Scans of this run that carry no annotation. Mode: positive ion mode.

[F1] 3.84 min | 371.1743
pk 105.0384 3
pk 107.0546 3
pk 121.0726 3
pk 145.0750 3
pk 161.0717 2
pk 177.0681 7
pk 188.0239 12
pk 227.0853 3
pk 255.0863 2
pk 311.1494 8
pk 313.1285 3
pk 325.1304 100
pk 326.1338 17
pk 327.1385 2
pk 339.1462 23
pk 340.1504 4
pk 353.1624 12
pk 354.1709 2
pk 355.1790 14
pk 369.1607 2
pk 369.1947 4
pk 371.1740 23

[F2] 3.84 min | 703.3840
pk 285.1693 6
pk 311.1500 6
pk 325.1304 36
pk 326.1339 7
pk 339.1460 6
pk 341.1984 17
pk 343.2144 5
pk 353.1627 17
pk 355.1790 76
pk 356.1817 14
pk 357.1943 52
pk 358.1979 9
pk 359.2102 16
pk 369.1588 5
pk 369.1946 8
pk 371.1743 100
pk 372.1785 22
pk 373.1899 43
pk 374.1933 8
pk 375.2056 5
pk 387.2067 28
pk 388.2084 6

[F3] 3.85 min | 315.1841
pk 93.0366 44
pk 105.0388 58
pk 107.0551 38
pk 119.0564 58
pk 131.0578 58
pk 133.0742 68
pk 135.0534 52
pk 143.0596 50
pk 145.0757 74
pk 147.0547 36
pk 147.0911 34
pk 149.0708 38
pk 157.0769 50
pk 159.0568 34
pk 159.0924 40
pk 161.0720 51
pk 163.0520 100
pk 169.0786 36
pk 171.0936 51
pk 175.0531 35
pk 175.0893 52
pk 177.0690 59

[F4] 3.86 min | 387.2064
pk 105.0386 4
pk 109.0726 2
pk 119.0573 2
pk 124.9925 30
pk 133.0740 3
pk 159.0923 2
pk 166.1359 2
pk 175.0896 2
pk 177.0690 2
pk 188.0237 4
pk 208.1489 6
pk 285.1689 86
pk 286.1727 13
pk 325.1308 2
pk 327.1771 2
pk 353.1661 2
pk 355.1776 3
pk 358.1919 2
pk 385.1899 11
pk 387.2067 100

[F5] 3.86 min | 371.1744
pk 188.0232 8
pk 203.1239 2
pk 227.0872 4
pk 311.1502 11
pk 313.1309 3
pk 325.1301 100
pk 326.1332 15
pk 327.1358 3
pk 339.1459 18
pk 340.1499 3
pk 353.1614 6
pk 355.1785 3
pk 371.1741 6

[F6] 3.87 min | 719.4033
pk 188.0235 3
pk 227.0867 2
pk 311.1503 9
pk 325.1303 43
pk 326.1339 9
pk 339.1470 5
pk 353.1632 22
pk 354.1678 6
pk 355.1755 2
pk 371.1745 100
pk 372.1779 25
pk 373.1860 6

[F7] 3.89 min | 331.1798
pk 91.0211 15
pk 93.0369 24
pk 105.0388 21
pk 107.0544 19
pk 109.0342 15
pk 119.0568 18
pk 121.0728 15
pk 131.0580 17
pk 133.0743 31
pk 135.0535 19
pk 143.0596 18
pk 145.0756 21
pk 151.0502 15
pk 157.0773 19
pk 161.0721 17
pk 163.0520 21
pk 169.0783 14
pk 171.0945 16
pk 177.0690 100
pk 183.0959 15
pk 209.1137 19
pk 227.1252 16

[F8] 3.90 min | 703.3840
pk 188.0238 5
pk 227.0871 2
pk 311.1505 12
pk 312.1547 3
pk 325.1305 55
pk 326.1338 10
pk 339.1478 7
pk 339.1825 3
pk 341.1988 5
pk 353.1636 33
pk 354.1682 9
pk 355.1788 49
pk 356.1827 11
pk 357.1948 61
pk 358.1979 11
pk 359.2101 23
pk 360.2149 3
pk 371.1743 100
pk 372.1782 20
pk 373.1887 6
pk 387.1447 2
pk 387.2058 4

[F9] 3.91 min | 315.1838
pk 93.0372 27
pk 95.0164 28
pk 105.0388 38
pk 107.0546 40
pk 119.0565 36
pk 131.0582 55
pk 133.0740 34
pk 135.0533 33
pk 143.0597 27
pk 145.0754 36
pk 147.0554 25
pk 147.0911 25
pk 149.0707 30
pk 157.0769 31
pk 159.0560 24
pk 159.0928 27
pk 161.0716 27
pk 163.0519 100
pk 171.0940 42
pk 175.0532 25
pk 177.0696 49
pk 183.0953 22

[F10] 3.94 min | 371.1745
pk 93.0376 3
pk 107.0539 5
pk 133.0740 5
pk 143.0587 4
pk 145.0761 3
pk 157.0764 4
pk 159.0934 4
pk 161.0724 3
pk 173.0735 3
pk 187.0518 5
pk 188.0242 8
pk 227.0863 5
pk 311.1502 10
pk 313.1277 3
pk 325.1300 100
pk 326.1341 19
pk 339.1479 21
pk 353.1631 9
pk 354.1715 3
pk 355.1776 10
pk 369.1927 6
pk 371.1753 19

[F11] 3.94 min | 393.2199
pk 93.0370 44
pk 105.0391 49
pk 107.0546 72
pk 119.0565 45
pk 121.0726 47
pk 131.0578 65
pk 133.0740 86
pk 135.0535 48
pk 143.0603 48
pk 145.0755 86
pk 147.0920 68
pk 157.0769 67
pk 159.0924 56
pk 161.0726 59
pk 171.0938 48
pk 175.0894 78
pk 177.0685 65
pk 185.1108 50
pk 199.0922 47
pk 297.1729 54
pk 355.1797 100
pk 376.2414 54

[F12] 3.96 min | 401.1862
pk 105.0393 4
pk 107.0552 5
pk 131.0578 5
pk 133.0737 5
pk 163.0506 5
pk 171.0939 5
pk 188.0251 8
pk 311.1496 17
pk 312.1566 4
pk 325.1301 100
pk 326.1318 17
pk 339.1468 30
pk 339.1809 18
pk 340.1499 5
pk 340.1849 4
pk 341.1990 14
pk 353.1603 8
pk 355.1759 7
pk 369.1582 7
pk 371.1743 13
pk 399.2084 34
pk 401.1875 24

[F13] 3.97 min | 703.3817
pk 311.1504 6
pk 325.1299 30
pk 339.1836 8
pk 341.2000 19
pk 343.2146 11
pk 353.1635 20
pk 355.1790 100
pk 356.1825 24
pk 357.1939 63
pk 358.1973 10
pk 359.2096 20
pk 369.1599 7
pk 369.1940 9
pk 371.1751 69
pk 372.1773 13
pk 373.1898 42
pk 374.1942 7
pk 375.2022 7
pk 385.1911 11
pk 387.1719 10
pk 387.2063 26
pk 389.1639 9

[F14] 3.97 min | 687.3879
pk 311.1513 4
pk 325.1307 18
pk 327.1788 4
pk 339.1835 11
pk 341.1991 30
pk 342.2021 6
pk 343.1776 3
pk 343.2133 11
pk 353.1634 18
pk 354.1667 4
pk 355.1786 100
pk 356.1824 22
pk 357.1946 67
pk 358.1989 12
pk 359.2101 25
pk 369.1607 8
pk 369.1966 11
pk 371.1739 50
pk 372.1789 8
pk 373.1895 25
pk 374.1922 4
pk 389.1594 4

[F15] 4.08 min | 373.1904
pk 119.0563 8
pk 133.0742 8
pk 135.0529 7
pk 145.0751 12
pk 147.0551 7
pk 149.0714 6
pk 157.0748 6
pk 171.0936 7
pk 173.0751 6
pk 175.0906 11
pk 185.1119 7
pk 209.1099 9
pk 275.1624 6
pk 292.1900 16
pk 293.1708 7
pk 302.1739 13
pk 325.1304 7
pk 327.1454 19
pk 355.1775 23
pk 371.1748 33
pk 371.2093 16
pk 373.1895 100

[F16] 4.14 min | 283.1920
pk 93.0367 45
pk 105.0390 68
pk 119.0573 43
pk 131.0586 42
pk 133.0735 57
pk 143.0586 49
pk 145.0747 100
pk 147.0898 42
pk 155.0599 40
pk 157.0764 88
pk 159.0923 81
pk 169.0790 44
pk 171.0947 64
pk 173.1098 46
pk 183.0960 77
pk 185.1130 45
pk 197.1115 53
pk 209.1132 36
pk 211.1302 37
pk 223.1304 39
pk 227.1636 46
pk 283.1939 41

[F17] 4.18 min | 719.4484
pk 188.0237 6
pk 339.1826 6
pk 341.1991 9
pk 343.2137 13
pk 353.1631 6
pk 355.1782 29
pk 356.1823 8
pk 357.1949 34
pk 358.1971 6
pk 359.2103 14
pk 369.1582 17
pk 369.1922 8
pk 371.1760 23
pk 371.2111 100
pk 372.1782 6
pk 372.2145 22
pk 373.1916 26
pk 375.2050 7
pk 385.1909 11
pk 387.2069 16
pk 389.1874 8
pk 389.2205 7

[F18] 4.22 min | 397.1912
pk 93.0374 67
pk 105.0391 65
pk 107.0549 36
pk 119.0561 63
pk 133.0742 54
pk 143.0595 31
pk 145.0760 42
pk 147.0557 31
pk 157.0770 47
pk 159.0585 32
pk 159.0944 30
pk 161.0720 40
pk 161.1090 31
pk 163.0872 42
pk 173.0745 31
pk 175.0902 51
pk 183.0951 30
pk 337.1651 47
pk 339.1831 61
pk 355.1763 51
pk 357.1909 37
pk 397.1952 100

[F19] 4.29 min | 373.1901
pk 105.0384 6
pk 107.0544 9
pk 119.0566 7
pk 131.0578 8
pk 133.0741 8
pk 143.0595 6
pk 145.0754 11
pk 147.0903 6
pk 149.0708 7
pk 159.0558 6
pk 159.0931 7
pk 161.0719 7
pk 169.0782 8
pk 171.0935 6
pk 175.0901 7
pk 321.1716 6
pk 353.1991 68
pk 354.2031 22
pk 355.1778 27
pk 371.1753 18
pk 371.2112 59
pk 373.1917 100

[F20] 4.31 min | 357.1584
pk 81.0347 3
pk 95.0537 2
pk 105.0386 5
pk 107.0548 3
pk 119.0556 5
pk 129.0418 2
pk 131.0587 3
pk 133.0735 3
pk 145.0745 5
pk 147.0916 3
pk 157.0760 3
pk 159.0932 3
pk 161.0721 3
pk 163.0510 3
pk 173.0728 3
pk 183.0961 4
pk 257.1364 2
pk 323.1499 3
pk 325.1668 4
pk 339.1827 3
pk 355.1787 100
pk 357.1588 61

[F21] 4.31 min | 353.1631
pk 91.0215 7
pk 93.0367 7
pk 95.0170 7
pk 105.0381 13
pk 107.0543 9
pk 109.0337 9
pk 119.0553 12
pk 121.0727 12
pk 131.0582 11
pk 133.0736 10
pk 135.0533 10
pk 143.0589 7
pk 145.0740 12
pk 147.0924 9
pk 159.0934 9
pk 161.0720 7
pk 163.0531 7
pk 163.0868 6
pk 173.1089 7
pk 175.0898 14
pk 203.1245 6
pk 353.1633 100

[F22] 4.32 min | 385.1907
pk 109.0694 13
pk 131.0585 14
pk 133.0743 18
pk 145.0747 21
pk 151.0903 16
pk 159.0561 15
pk 159.0930 14
pk 161.0709 14
pk 163.0867 16
pk 177.0707 21
pk 179.0473 13
pk 313.1662 19
pk 315.1848 13
pk 325.1645 29
pk 325.1994 14
pk 326.1711 15
pk 345.1545 26
pk 353.1626 13
pk 357.1929 13
pk 383.1801 16
pk 383.2130 24
pk 385.1904 100

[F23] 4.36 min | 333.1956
pk 93.0371 45
pk 95.0166 50
pk 99.0122 37
pk 105.0391 61
pk 107.0551 44
pk 109.0344 75
pk 119.0571 59
pk 121.0366 47
pk 131.0583 60
pk 133.0743 68
pk 135.0537 88
pk 145.0755 66
pk 147.0551 65
pk 149.0707 84
pk 157.0770 42
pk 159.0564 40
pk 159.0931 62
pk 161.0728 52
pk 163.0880 42
pk 169.0787 45
pk 175.0895 51
pk 187.0909 100

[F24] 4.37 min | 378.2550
pk 93.0371 34
pk 95.0174 42
pk 105.0381 30
pk 107.0548 61
pk 109.0340 41
pk 119.0561 50
pk 129.0416 33
pk 131.0596 32
pk 133.0740 68
pk 135.0538 33
pk 143.0596 44
pk 145.0753 61
pk 149.0703 38
pk 157.0768 53
pk 159.0944 40
pk 163.0879 31
pk 175.0885 58
pk 183.0955 36
pk 185.1106 45
pk 197.1131 32
pk 262.2401 31
pk 339.1831 100

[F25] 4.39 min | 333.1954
pk 93.0369 51
pk 105.0384 79
pk 107.0546 82
pk 109.0341 60
pk 119.0570 88
pk 131.0579 86
pk 133.0739 100
pk 135.0536 98
pk 143.0586 59
pk 145.0761 98
pk 147.0551 74
pk 147.0920 52
pk 149.0710 89
pk 157.0769 78
pk 159.0928 67
pk 161.0723 72
pk 171.0943 50
pk 173.0733 46
pk 173.1100 53
pk 175.0899 76
pk 183.0954 52
pk 187.0905 70

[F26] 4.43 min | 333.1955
pk 105.0387 42
pk 107.0549 28
pk 109.0342 30
pk 119.0559 43
pk 121.0726 26
pk 123.0518 28
pk 131.0584 40
pk 133.0742 44
pk 135.0535 31
pk 145.0750 50
pk 147.0545 29
pk 147.0912 57
pk 149.0712 36
pk 157.0772 45
pk 159.0925 53
pk 161.0718 26
pk 169.0781 28
pk 171.0942 26
pk 173.0737 29
pk 175.0896 100
pk 187.0904 34
pk 193.1013 37

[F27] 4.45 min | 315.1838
pk 93.0368 55
pk 105.0388 92
pk 107.0546 57
pk 119.0562 98
pk 121.0728 64
pk 131.0579 77
pk 133.0741 100
pk 135.0538 59
pk 143.0600 83
pk 145.0754 93
pk 147.0915 61
pk 149.0710 57
pk 157.0765 79
pk 159.0934 67
pk 161.0720 55
pk 163.0517 86
pk 169.0780 58
pk 171.0939 72
pk 173.0737 59
pk 175.0890 63
pk 177.0685 55
pk 183.0954 62

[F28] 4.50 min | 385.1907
pk 105.0396 6
pk 119.0574 6
pk 133.0747 7
pk 135.0534 4
pk 143.0593 5
pk 145.0757 6
pk 147.0899 6
pk 157.0757 6
pk 159.0928 5
pk 171.0937 5
pk 173.1091 4
pk 197.1116 4
pk 253.1814 4
pk 329.1666 4
pk 341.1926 5
pk 342.1985 9
pk 355.1500 8
pk 367.1782 7
pk 373.1594 9
pk 374.1650 4
pk 383.1792 4
pk 385.1917 100

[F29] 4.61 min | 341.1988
pk 95.0166 2
pk 105.0387 4
pk 107.0555 3
pk 119.0566 3
pk 131.0567 3
pk 133.0737 3
pk 137.0310 2
pk 143.0598 2
pk 145.0749 3
pk 147.0918 2
pk 149.0714 2
pk 157.0748 2
pk 159.0916 2
pk 161.1096 2
pk 169.0781 3
pk 175.0892 2
pk 183.0937 2
pk 185.1121 2
pk 199.1265 2
pk 285.1688 3
pk 339.1828 61
pk 341.1989 100

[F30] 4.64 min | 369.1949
pk 109.0333 1
pk 109.0710 1
pk 119.0574 2
pk 121.0723 1
pk 131.0568 2
pk 133.0750 2
pk 145.0750 2
pk 147.0930 1
pk 149.0692 2
pk 159.0948 2
pk 163.0522 1
pk 171.0962 1
pk 173.0749 2
pk 173.1111 1
pk 179.0860 1
pk 185.1116 1
pk 211.1300 1
pk 315.1450 1
pk 337.1710 3
pk 339.1862 2
pk 367.1787 4
pk 369.1948 100

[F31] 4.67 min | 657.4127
pk 337.1671 12
pk 338.1710 5
pk 339.1830 100
pk 340.1864 23
pk 341.1985 61
pk 342.2024 12
pk 343.2131 12
pk 344.2178 2
pk 357.1938 3

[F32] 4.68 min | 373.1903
pk 93.0363 2
pk 105.0372 2
pk 107.0549 3
pk 119.0569 1
pk 133.0738 2
pk 143.0601 2
pk 145.0752 2
pk 147.0557 2
pk 147.0918 2
pk 149.0683 2
pk 157.0762 2
pk 159.0917 2
pk 169.0780 2
pk 173.0740 2
pk 175.0883 2
pk 209.1123 2
pk 217.1044 2
pk 247.0774 3
pk 297.1709 2
pk 339.1821 2
pk 371.2112 62
pk 373.1902 100

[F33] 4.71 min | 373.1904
pk 93.0359 2
pk 105.0405 3
pk 119.0565 3
pk 131.0581 3
pk 133.0742 5
pk 135.0539 2
pk 145.0751 4
pk 149.0706 2
pk 157.0761 3
pk 159.0931 2
pk 163.0522 2
pk 173.0712 3
pk 177.0684 6
pk 199.0905 2
pk 339.1848 2
pk 371.2104 100
pk 373.1906 62

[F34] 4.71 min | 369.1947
pk 93.0368 3
pk 105.0396 2
pk 107.0537 2
pk 119.0574 2
pk 121.0720 2
pk 123.0506 2
pk 131.0585 2
pk 133.0749 3
pk 135.0527 2
pk 135.0908 2
pk 145.0769 3
pk 147.0562 2
pk 149.0701 3
pk 161.0744 2
pk 163.0533 2
pk 165.0683 3
pk 173.0736 4
pk 297.1730 3
pk 337.1674 3
pk 339.1823 4
pk 367.1806 3
pk 369.1948 100

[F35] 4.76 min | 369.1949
pk 177.0694 1
pk 337.1669 1
pk 341.1641 2
pk 369.1953 100

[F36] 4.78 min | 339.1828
pk 91.0205 13
pk 93.0362 24
pk 95.0536 19
pk 105.0397 27
pk 107.0534 15
pk 109.0331 13
pk 119.0565 23
pk 121.0702 16
pk 123.0496 12
pk 133.0746 21
pk 137.0688 13
pk 143.0596 13
pk 145.0745 17
pk 147.0929 12
pk 149.0723 17
pk 155.0616 13
pk 157.0751 13
pk 159.0928 23
pk 197.1131 14
pk 319.2169 12
pk 337.2248 14
pk 339.1824 100

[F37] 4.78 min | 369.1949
pk 107.0556 1
pk 131.0571 1
pk 163.0516 1
pk 177.0687 1
pk 337.1650 1
pk 339.1791 1
pk 341.1628 2
pk 369.1949 100

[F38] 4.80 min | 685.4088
pk 339.1835 7
pk 341.1985 20
pk 342.2028 4
pk 343.2146 9
pk 369.1955 100
pk 370.1988 22
pk 371.2076 7

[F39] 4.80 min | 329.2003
pk 93.0370 6
pk 105.0391 11
pk 107.0548 10
pk 119.0564 21
pk 121.0724 10
pk 131.0588 8
pk 133.0742 11
pk 135.0524 5
pk 145.0753 10
pk 149.0714 28
pk 157.0749 9
pk 159.0928 6
pk 163.0529 6
pk 171.0954 7
pk 173.1094 5
pk 175.0520 7
pk 175.0890 5
pk 177.0692 100
pk 178.0727 11
pk 183.0935 5
pk 191.0861 26
pk 329.1974 6

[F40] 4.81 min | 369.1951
pk 95.0538 1
pk 107.0535 1
pk 109.0344 1
pk 119.0564 1
pk 131.0586 1
pk 133.0742 1
pk 135.0525 1
pk 135.0915 1
pk 145.0746 1
pk 157.0770 1
pk 159.0946 1
pk 161.0734 1
pk 177.0724 1
pk 183.0966 1
pk 211.1304 1
pk 217.1034 1
pk 337.1661 2
pk 339.1504 1
pk 339.1812 1
pk 341.1637 1
pk 367.1812 1
pk 369.1952 100

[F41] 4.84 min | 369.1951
pk 337.1663 2
pk 369.1950 100

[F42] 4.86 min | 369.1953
pk 337.1666 2
pk 339.1842 1
pk 369.1951 100

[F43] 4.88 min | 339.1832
pk 81.0357 15
pk 93.0365 26
pk 95.0532 19
pk 105.0376 24
pk 107.0545 25
pk 109.0345 19
pk 119.0563 21
pk 121.0722 28
pk 129.0419 18
pk 131.0584 18
pk 133.0741 30
pk 147.0538 15
pk 147.0922 22
pk 149.0708 18
pk 157.0782 20
pk 159.0925 26
pk 173.1113 20
pk 175.0900 24
pk 199.1270 21
pk 281.1781 15
pk 337.1642 26
pk 339.1833 100

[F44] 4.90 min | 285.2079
pk 91.0210 36
pk 93.0369 54
pk 95.0171 29
pk 95.0528 33
pk 105.0390 85
pk 107.0546 69
pk 119.0563 73
pk 121.0724 53
pk 131.0583 54
pk 133.0742 100
pk 135.0539 33
pk 135.0900 29
pk 143.0596 39
pk 145.0754 71
pk 147.0917 40
pk 149.0712 47
pk 157.0773 56
pk 159.0930 76
pk 169.0788 31
pk 171.0949 41
pk 173.1107 38
pk 285.2087 61

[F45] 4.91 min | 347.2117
pk 105.0390 45
pk 107.0546 42
pk 119.0566 47
pk 131.0583 47
pk 133.0738 50
pk 135.0533 41
pk 143.0596 36
pk 145.0749 44
pk 147.0545 41
pk 147.0927 31
pk 149.0711 32
pk 157.0777 37
pk 159.0929 46
pk 161.0728 36
pk 163.0518 100
pk 169.0790 32
pk 171.0944 50
pk 173.0735 33
pk 173.1095 31
pk 175.0539 51
pk 179.0487 33
pk 199.0920 34

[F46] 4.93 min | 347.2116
pk 105.0391 46
pk 107.0552 39
pk 119.0564 45
pk 121.0726 30
pk 131.0584 50
pk 133.0737 48
pk 135.0531 40
pk 143.0592 32
pk 145.0752 58
pk 147.0557 48
pk 157.0765 36
pk 159.0929 37
pk 161.0721 35
pk 163.0518 100
pk 169.0778 29
pk 171.0938 54
pk 173.1098 43
pk 175.0539 54
pk 177.0692 38
pk 189.1065 28
pk 199.0917 37
pk 201.1082 35

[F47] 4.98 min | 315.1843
pk 91.0215 39
pk 105.0390 100
pk 107.0552 80
pk 119.0566 91
pk 131.0585 54
pk 133.0743 84
pk 135.0537 83
pk 143.0592 70
pk 145.0753 94
pk 147.0548 50
pk 147.0911 41
pk 149.0706 54
pk 157.0769 85
pk 159.0566 40
pk 159.0925 54
pk 161.0718 58
pk 163.0518 68
pk 171.0930 73
pk 173.0731 45
pk 175.0892 53
pk 177.0691 52
pk 183.0966 45

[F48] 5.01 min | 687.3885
pk 339.1834 14
pk 340.1859 3
pk 341.1985 10
pk 342.2017 2
pk 343.2143 6
pk 355.1787 100
pk 356.1820 21
pk 357.1923 8
pk 369.1952 18
pk 370.1977 5
pk 371.2095 3

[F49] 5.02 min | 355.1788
pk 91.0200 2
pk 93.0368 3
pk 105.0388 3
pk 107.0553 2
pk 119.0556 3
pk 121.0359 2
pk 131.0589 3
pk 133.0746 3
pk 135.0533 2
pk 147.0546 2
pk 149.0710 2
pk 157.0757 3
pk 159.0554 2
pk 159.0939 2
pk 161.0728 2
pk 163.0515 2
pk 173.1102 2
pk 185.1086 1
pk 339.1831 2
pk 353.1628 2
pk 353.2006 3
pk 355.1782 100

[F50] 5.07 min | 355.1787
pk 91.0210 5
pk 105.0379 7
pk 107.0558 7
pk 109.0711 4
pk 119.0569 12
pk 121.0723 7
pk 133.0728 5
pk 144.0656 4
pk 145.0752 9
pk 147.0911 6
pk 157.0771 6
pk 159.0936 8
pk 161.0707 5
pk 163.0879 5
pk 174.0440 4
pk 175.0894 8
pk 185.1115 7
pk 187.0923 8
pk 190.0387 9
pk 339.1827 4
pk 353.2060 4
pk 355.1782 100

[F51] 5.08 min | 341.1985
pk 95.0539 4
pk 105.0383 5
pk 107.0557 6
pk 119.0564 8
pk 121.0724 5
pk 131.0580 5
pk 133.0733 4
pk 135.0527 5
pk 143.0609 4
pk 145.0753 4
pk 147.0907 9
pk 149.0715 5
pk 157.0804 4
pk 159.0944 5
pk 160.0916 4
pk 161.0714 6
pk 175.0889 4
pk 215.1249 5
pk 323.1817 4
pk 325.2010 4
pk 339.1822 59
pk 341.1981 100

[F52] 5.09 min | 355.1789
pk 93.0375 12
pk 107.0544 9
pk 119.0571 18
pk 131.0565 10
pk 133.0759 18
pk 135.0553 13
pk 141.0431 8
pk 145.0747 14
pk 147.0908 14
pk 149.0699 12
pk 157.0781 17
pk 159.0918 20
pk 161.0719 11
pk 161.1075 8
pk 163.0880 10
pk 175.0896 15
pk 177.0683 14
pk 187.0918 8
pk 197.1120 14
pk 199.1280 8
pk 201.1065 8
pk 355.1782 100

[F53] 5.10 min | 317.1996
pk 91.0215 58
pk 93.0372 67
pk 95.0530 52
pk 105.0389 99
pk 107.0546 86
pk 119.0567 96
pk 121.0721 55
pk 131.0581 83
pk 133.0378 69
pk 133.0742 92
pk 135.0536 100
pk 143.0596 79
pk 145.0750 94
pk 147.0545 54
pk 149.0707 61
pk 157.0769 81
pk 159.0931 73
pk 161.0725 71
pk 163.0523 79
pk 171.0943 60
pk 175.0895 61
pk 183.0950 54

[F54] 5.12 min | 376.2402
pk 93.0370 17
pk 105.0389 18
pk 107.0545 24
pk 119.0570 29
pk 121.0710 20
pk 135.0535 28
pk 145.0755 34
pk 147.0931 21
pk 151.0876 15
pk 155.0611 16
pk 157.0778 21
pk 159.0926 27
pk 161.0713 19
pk 163.0517 100
pk 163.0883 17
pk 169.0778 16
pk 171.0946 24
pk 173.0742 15
pk 177.0694 62
pk 189.0707 21
pk 211.1297 17
pk 337.1662 53

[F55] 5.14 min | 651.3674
pk 337.1674 100
pk 338.1707 21
pk 339.1812 7
pk 341.1991 14

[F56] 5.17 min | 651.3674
pk 330.2910 3
pk 337.1675 100
pk 338.1701 20
pk 339.1828 34
pk 340.1867 6
pk 341.1987 46
pk 342.2014 4
pk 649.3770 3

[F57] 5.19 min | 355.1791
pk 81.0354 2
pk 105.0388 2
pk 107.0549 2
pk 109.0711 2
pk 119.0565 2
pk 131.0580 2
pk 135.0525 2
pk 143.0593 2
pk 145.0754 3
pk 146.0089 2
pk 147.0169 2
pk 155.0649 2
pk 157.0767 2
pk 159.0943 2
pk 173.0721 2
pk 175.0891 3
pk 187.0503 2
pk 242.1474 2
pk 270.1455 3
pk 298.1402 3
pk 353.1990 2
pk 355.1786 100

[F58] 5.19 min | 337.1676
pk 91.0207 17
pk 93.0361 13
pk 95.0164 14
pk 105.0393 24
pk 107.0543 17
pk 109.0338 20
pk 119.0564 20
pk 121.0716 18
pk 131.0574 14
pk 133.0737 21
pk 135.0540 13
pk 135.0896 14
pk 137.0687 13
pk 143.0584 14
pk 145.0754 28
pk 147.0913 24
pk 149.0707 18
pk 157.0794 16
pk 159.0936 20
pk 171.0952 13
pk 175.0895 15
pk 337.1667 100

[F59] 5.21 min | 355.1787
pk 105.0400 2
pk 107.0542 3
pk 119.0192 2
pk 119.0572 2
pk 121.0725 2
pk 131.0584 1
pk 145.0749 3
pk 146.0085 2
pk 147.0166 1
pk 147.0929 2
pk 149.0717 2
pk 157.0763 2
pk 161.0730 1
pk 163.0530 2
pk 175.0499 1
pk 175.0854 2
pk 185.0751 2
pk 242.1445 2
pk 270.1484 4
pk 298.1414 2
pk 314.2002 1
pk 355.1790 100

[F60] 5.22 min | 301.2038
pk 91.0210 42
pk 93.0370 53
pk 95.0528 44
pk 105.0392 88
pk 107.0545 73
pk 119.0567 100
pk 121.0729 36
pk 131.0575 59
pk 133.0735 76
pk 135.0527 33
pk 143.0597 60
pk 145.0753 81
pk 147.0916 50
pk 149.0703 39
pk 157.0770 86
pk 159.0931 78
pk 161.0717 39
pk 163.0885 40
pk 171.0946 54
pk 175.0898 63
pk 183.0947 40
pk 185.1114 44

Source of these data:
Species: Sarcophyton trocheliophorum
MS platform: maXis
Study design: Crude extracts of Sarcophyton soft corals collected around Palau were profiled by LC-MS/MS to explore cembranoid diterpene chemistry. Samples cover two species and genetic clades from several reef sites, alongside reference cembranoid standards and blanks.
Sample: latitude and longitude as deposited: 7.54 N, 134.47 E; method: C18 reverse phase, ESI positive, maXis; material: soft coral crude extract; extract: dichloromethane-methanol (1:1); setting: West Channel
Dataset: Sarcophyton coral samples from Palau
Keywords: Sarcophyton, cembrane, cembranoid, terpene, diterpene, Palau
